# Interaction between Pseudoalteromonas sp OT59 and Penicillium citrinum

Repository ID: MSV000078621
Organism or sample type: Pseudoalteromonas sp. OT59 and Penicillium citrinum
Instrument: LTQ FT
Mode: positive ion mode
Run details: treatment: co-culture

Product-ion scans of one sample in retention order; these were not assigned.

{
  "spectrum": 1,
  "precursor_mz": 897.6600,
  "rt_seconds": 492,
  "ions": [
  {"MZ": 578.514, "y": 0.059},
  {"MZ": 765.442, "y": 0.235},
  {"MZ": 766.433, "y": 0.158},
  {"MZ": 783.366, "y": 1.000},
  {"MZ": 784.372, "y": 0.116},
  {"MZ": 785.337, "y": 0.066},
  {"MZ": 788.322, "y": 0.055},
  {"MZ": 818.247, "y": 0.042},
  {"MZ": 852.439, "y": 0.202},
  {"MZ": 864.394, "y": 0.162},
  {"MZ": 878.444, "y": 0.150},
  {"MZ": 879.440, "y": 0.091},
  {"MZ": 880.385, "y": 0.051}
]
}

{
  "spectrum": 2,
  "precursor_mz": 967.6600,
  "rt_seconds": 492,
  "ions": [
  {"MZ": 624.128, "y": 0.048},
  {"MZ": 767.573, "y": 0.105},
  {"MZ": 807.221, "y": 0.050},
  {"MZ": 835.248, "y": 0.270},
  {"MZ": 836.310, "y": 0.273},
  {"MZ": 852.378, "y": 0.126},
  {"MZ": 853.264, "y": 1.000},
  {"MZ": 854.332, "y": 0.256},
  {"MZ": 888.441, "y": 0.072},
  {"MZ": 922.505, "y": 0.130},
  {"MZ": 930.411, "y": 0.091},
  {"MZ": 931.314, "y": 0.047},
  {"MZ": 934.406, "y": 0.097},
  {"MZ": 948.353, "y": 0.276},
  {"MZ": 949.343, "y": 0.215}
]
}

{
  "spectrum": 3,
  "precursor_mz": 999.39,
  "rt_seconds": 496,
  "ions": [
  {"MZ": 853.271, "y": 0.134},
  {"MZ": 866.322, "y": 0.218},
  {"MZ": 867.365, "y": 0.197},
  {"MZ": 868.487, "y": 0.183},
  {"MZ": 884.584, "y": 0.194},
  {"MZ": 885.319, "y": 0.886},
  {"MZ": 896.555, "y": 0.119},
  {"MZ": 898.307, "y": 0.104},
  {"MZ": 909.490, "y": 0.130},
  {"MZ": 912.784, "y": 0.133},
  {"MZ": 916.701, "y": 0.126},
  {"MZ": 925.648, "y": 0.314},
  {"MZ": 928.437, "y": 0.143},
  {"MZ": 930.476, "y": 0.240},
  {"MZ": 936.824, "y": 0.104},
  {"MZ": 954.408, "y": 0.470},
  {"MZ": 960.453, "y": 0.409},
  {"MZ": 962.348, "y": 0.401},
  {"MZ": 965.777, "y": 0.205},
  {"MZ": 966.503, "y": 0.782},
  {"MZ": 980.324, "y": 1.000},
  {"MZ": 981.564, "y": 0.588}
]
}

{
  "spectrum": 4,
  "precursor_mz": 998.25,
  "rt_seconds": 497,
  "ions": [
  {"MZ": 420.456, "y": 0.092},
  {"MZ": 699.350, "y": 0.127},
  {"MZ": 714.448, "y": 0.126},
  {"MZ": 852.262, "y": 0.094},
  {"MZ": 866.627, "y": 0.117},
  {"MZ": 867.469, "y": 0.187},
  {"MZ": 880.484, "y": 0.082},
  {"MZ": 883.496, "y": 0.277},
  {"MZ": 884.303, "y": 0.701},
  {"MZ": 885.338, "y": 0.283},
  {"MZ": 897.650, "y": 0.158},
  {"MZ": 929.454, "y": 0.108},
  {"MZ": 947.383, "y": 0.078},
  {"MZ": 953.292, "y": 0.271},
  {"MZ": 954.695, "y": 0.078},
  {"MZ": 961.582, "y": 0.277},
  {"MZ": 965.388, "y": 1.000},
  {"MZ": 966.506, "y": 0.113},
  {"MZ": 978.716, "y": 0.121},
  {"MZ": 979.376, "y": 0.725},
  {"MZ": 980.467, "y": 0.223},
  {"MZ": 981.575, "y": 0.084}
]
}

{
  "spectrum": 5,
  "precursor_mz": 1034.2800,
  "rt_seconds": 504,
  "ions": [
  {"MZ": 401.253, "y": 0.155},
  {"MZ": 569.569, "y": 0.151},
  {"MZ": 620.887, "y": 0.132},
  {"MZ": 690.814, "y": 0.156},
  {"MZ": 771.556, "y": 0.134},
  {"MZ": 888.217, "y": 0.164},
  {"MZ": 902.114, "y": 0.376},
  {"MZ": 919.919, "y": 0.231},
  {"MZ": 920.535, "y": 0.191},
  {"MZ": 957.142, "y": 0.185},
  {"MZ": 958.135, "y": 0.152},
  {"MZ": 960.436, "y": 0.134},
  {"MZ": 968.185, "y": 0.212},
  {"MZ": 970.369, "y": 0.181},
  {"MZ": 977.299, "y": 0.166},
  {"MZ": 1001.349, "y": 1.000},
  {"MZ": 1002.219, "y": 0.744},
  {"MZ": 1002.870, "y": 0.199},
  {"MZ": 1011.963, "y": 0.213},
  {"MZ": 1015.141, "y": 0.143},
  {"MZ": 1016.017, "y": 0.428},
  {"MZ": 1021.044, "y": 0.258}
]
}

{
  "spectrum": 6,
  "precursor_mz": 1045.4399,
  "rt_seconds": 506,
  "ions": [
  {"MZ": 534.489, "y": 0.144},
  {"MZ": 571.439, "y": 0.230},
  {"MZ": 705.322, "y": 0.153},
  {"MZ": 711.577, "y": 0.159},
  {"MZ": 817.451, "y": 0.258},
  {"MZ": 897.216, "y": 0.231},
  {"MZ": 913.628, "y": 0.147},
  {"MZ": 924.911, "y": 0.236},
  {"MZ": 931.229, "y": 0.339},
  {"MZ": 932.460, "y": 0.154},
  {"MZ": 946.038, "y": 0.158},
  {"MZ": 964.159, "y": 0.157},
  {"MZ": 980.319, "y": 0.147},
  {"MZ": 986.669, "y": 0.229},
  {"MZ": 1008.413, "y": 0.423},
  {"MZ": 1009.402, "y": 0.254},
  {"MZ": 1012.314, "y": 0.306},
  {"MZ": 1013.614, "y": 0.462},
  {"MZ": 1025.895, "y": 0.221},
  {"MZ": 1026.825, "y": 1.000},
  {"MZ": 1027.789, "y": 0.260},
  {"MZ": 1028.520, "y": 0.203}
]
}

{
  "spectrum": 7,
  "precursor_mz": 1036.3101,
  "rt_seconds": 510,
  "ions": [
  {"MZ": 442.291, "y": 0.118},
  {"MZ": 542.491, "y": 0.142},
  {"MZ": 655.387, "y": 0.126},
  {"MZ": 678.438, "y": 0.111},
  {"MZ": 700.186, "y": 0.118},
  {"MZ": 847.589, "y": 0.118},
  {"MZ": 872.433, "y": 0.121},
  {"MZ": 891.187, "y": 0.125},
  {"MZ": 893.393, "y": 0.170},
  {"MZ": 904.975, "y": 0.159},
  {"MZ": 922.402, "y": 0.396},
  {"MZ": 923.216, "y": 0.212},
  {"MZ": 938.401, "y": 0.110},
  {"MZ": 954.319, "y": 0.122},
  {"MZ": 976.570, "y": 0.115},
  {"MZ": 986.330, "y": 0.148},
  {"MZ": 991.447, "y": 0.128},
  {"MZ": 992.461, "y": 0.134},
  {"MZ": 1003.448, "y": 1.000},
  {"MZ": 1004.448, "y": 0.326},
  {"MZ": 1007.733, "y": 0.130},
  {"MZ": 1017.048, "y": 0.355}
]
}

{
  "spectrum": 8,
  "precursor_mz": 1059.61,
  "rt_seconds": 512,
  "ions": [
  {"MZ": 492.358, "y": 0.316},
  {"MZ": 534.723, "y": 0.230},
  {"MZ": 546.167, "y": 0.182},
  {"MZ": 609.456, "y": 0.478},
  {"MZ": 624.514, "y": 0.208},
  {"MZ": 662.461, "y": 0.235},
  {"MZ": 687.282, "y": 0.229},
  {"MZ": 740.263, "y": 0.183},
  {"MZ": 781.042, "y": 0.212},
  {"MZ": 815.839, "y": 0.189},
  {"MZ": 932.594, "y": 0.195},
  {"MZ": 938.902, "y": 0.214},
  {"MZ": 945.365, "y": 0.677},
  {"MZ": 946.433, "y": 0.264},
  {"MZ": 984.951, "y": 0.206},
  {"MZ": 986.682, "y": 0.275},
  {"MZ": 1021.888, "y": 0.380},
  {"MZ": 1023.675, "y": 0.236},
  {"MZ": 1026.467, "y": 0.792},
  {"MZ": 1029.699, "y": 0.286},
  {"MZ": 1040.632, "y": 1.000},
  {"MZ": 1041.612, "y": 0.844}
]
}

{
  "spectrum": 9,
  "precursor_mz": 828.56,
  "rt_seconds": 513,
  "ions": [
  {"MZ": 343.269, "y": 0.262},
  {"MZ": 457.151, "y": 0.137},
  {"MZ": 485.114, "y": 0.153},
  {"MZ": 584.560, "y": 0.162},
  {"MZ": 601.120, "y": 0.169},
  {"MZ": 616.499, "y": 0.130},
  {"MZ": 683.461, "y": 0.204},
  {"MZ": 692.690, "y": 0.166},
  {"MZ": 696.153, "y": 0.329},
  {"MZ": 714.219, "y": 0.211},
  {"MZ": 715.276, "y": 0.234},
  {"MZ": 756.274, "y": 1.000},
  {"MZ": 757.236, "y": 0.218},
  {"MZ": 783.656, "y": 0.132},
  {"MZ": 784.522, "y": 0.357},
  {"MZ": 785.623, "y": 0.130},
  {"MZ": 791.540, "y": 0.274},
  {"MZ": 798.801, "y": 0.129},
  {"MZ": 799.476, "y": 0.134},
  {"MZ": 800.280, "y": 0.252},
  {"MZ": 809.328, "y": 0.351},
  {"MZ": 810.314, "y": 0.735}
]
}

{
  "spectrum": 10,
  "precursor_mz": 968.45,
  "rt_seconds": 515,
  "ions": [
  {"MZ": 619.291, "y": 0.099},
  {"MZ": 718.392, "y": 0.116},
  {"MZ": 767.625, "y": 0.498},
  {"MZ": 768.504, "y": 0.096},
  {"MZ": 836.114, "y": 0.312},
  {"MZ": 837.107, "y": 0.277},
  {"MZ": 838.340, "y": 0.150},
  {"MZ": 853.078, "y": 0.218},
  {"MZ": 854.096, "y": 1.000},
  {"MZ": 855.228, "y": 0.169},
  {"MZ": 864.689, "y": 0.107},
  {"MZ": 907.775, "y": 0.142},
  {"MZ": 923.529, "y": 0.123},
  {"MZ": 924.402, "y": 0.154},
  {"MZ": 931.335, "y": 0.195},
  {"MZ": 932.405, "y": 0.082},
  {"MZ": 935.163, "y": 0.097},
  {"MZ": 936.468, "y": 0.331},
  {"MZ": 937.770, "y": 0.103},
  {"MZ": 949.372, "y": 0.445},
  {"MZ": 950.375, "y": 0.354},
  {"MZ": 951.499, "y": 0.107}
]
}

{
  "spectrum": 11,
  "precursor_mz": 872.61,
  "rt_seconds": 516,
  "ions": [
  {"MZ": 654.501, "y": 0.092},
  {"MZ": 698.387, "y": 0.083},
  {"MZ": 739.318, "y": 0.299},
  {"MZ": 740.388, "y": 0.418},
  {"MZ": 741.258, "y": 0.631},
  {"MZ": 742.070, "y": 0.073},
  {"MZ": 756.122, "y": 0.227},
  {"MZ": 757.316, "y": 0.511},
  {"MZ": 758.363, "y": 1.000},
  {"MZ": 759.339, "y": 0.123},
  {"MZ": 772.324, "y": 0.083},
  {"MZ": 792.423, "y": 0.187},
  {"MZ": 811.525, "y": 0.078},
  {"MZ": 812.580, "y": 0.108},
  {"MZ": 825.238, "y": 0.081},
  {"MZ": 826.830, "y": 0.217},
  {"MZ": 827.638, "y": 0.307},
  {"MZ": 829.612, "y": 0.072},
  {"MZ": 853.345, "y": 0.416},
  {"MZ": 854.558, "y": 0.338},
  {"MZ": 855.381, "y": 0.273},
  {"MZ": 857.719, "y": 0.088}
]
}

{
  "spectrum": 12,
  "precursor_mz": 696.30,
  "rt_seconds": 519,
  "ions": [
  {"MZ": 497.121, "y": 0.119},
  {"MZ": 507.422, "y": 0.202},
  {"MZ": 526.398, "y": 0.136},
  {"MZ": 551.546, "y": 0.292},
  {"MZ": 554.819, "y": 0.132},
  {"MZ": 583.355, "y": 0.136},
  {"MZ": 599.690, "y": 0.133},
  {"MZ": 606.243, "y": 0.155},
  {"MZ": 613.377, "y": 0.196},
  {"MZ": 614.415, "y": 0.141},
  {"MZ": 615.460, "y": 0.240},
  {"MZ": 635.363, "y": 0.141},
  {"MZ": 651.562, "y": 0.229},
  {"MZ": 657.348, "y": 0.310},
  {"MZ": 658.372, "y": 0.176},
  {"MZ": 659.386, "y": 0.609},
  {"MZ": 660.552, "y": 0.238},
  {"MZ": 663.508, "y": 0.304},
  {"MZ": 664.422, "y": 0.251},
  {"MZ": 677.390, "y": 1.000},
  {"MZ": 678.300, "y": 0.876},
  {"MZ": 687.583, "y": 0.120}
]
}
